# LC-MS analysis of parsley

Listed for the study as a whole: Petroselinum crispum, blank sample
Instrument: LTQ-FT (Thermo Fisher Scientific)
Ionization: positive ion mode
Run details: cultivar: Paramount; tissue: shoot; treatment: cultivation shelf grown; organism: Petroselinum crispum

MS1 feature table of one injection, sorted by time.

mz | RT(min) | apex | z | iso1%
283.117 | 36.50 | 3.3e4 | - | -
319.138 | 36.50 | 3.1e4 | - | -
733.281 | 36.57 | 1.4e5 | - | -
859.215 | 36.57 | 4.9e4 | - | -
317.066 | 36.57 | 3.8e4 | - | -
357.119 | 36.57 | 3.4e4 | - | -
727.207 | 36.65 | 1.8e5 | - | -
346.186 | 36.65 | 9.0e4 | - | -
353.217 | 36.65 | 7.7e4 | - | -
610.563 | 36.65 | 2.4e4 | - | -
838.388 | 36.73 | 1.1e5 | - | -
478.227 | 36.73 | 4.1e4 | - | -
465.232 | 36.73 | 4.0e4 | - | -
441.234 | 36.73 | 2.8e4 | - | -
433.170 | 36.79 | 2.0e5 | - | -
450.197 | 36.79 | 1.5e5 | - | -
533.186 | 36.79 | 1.2e5 | - | -
398.202 | 36.79 | 7.0e4 | - | -
577.154 | 36.79 | 6.7e4 | - | -
550.213 | 36.79 | 4.9e4 | - | -
457.110 | 36.79 | 3.4e4 | - | -
527.233 | 36.79 | 3.3e4 | - | -
673.223 | 36.79 | 2.5e4 | - | -
377.144 | 36.79 | 2.5e4 | - | -
307.175 | 36.85 | 5.4e4 | - | -
471.125 | 36.85 | 4.7e4 | - | -
475.123 | 36.85 | 4.0e4 | - | -
562.074 | 36.85 | 3.3e4 | - | -
415.159 | 36.85 | 3.1e4 | - | -
381.175 | 36.93 | 1.7e5 | - | -
335.134 | 36.93 | 4.4e4 | - | -
372.129 | 36.93 | 3.1e4 | - | -
413.201 | 36.99 | 1.7e5 | - | -
444.186 | 36.99 | 1.1e5 | - | -
247.096 | 36.99 | 9.9e4 | - | -
439.217 | 36.99 | 9.9e4 | - | -
427.160 | 36.99 | 6.4e4 | - | -
409.149 | 36.99 | 6.1e4 | - | -
283.154 | 36.99 | 5.2e4 | - | -
482.198 | 36.99 | 4.2e4 | - | -
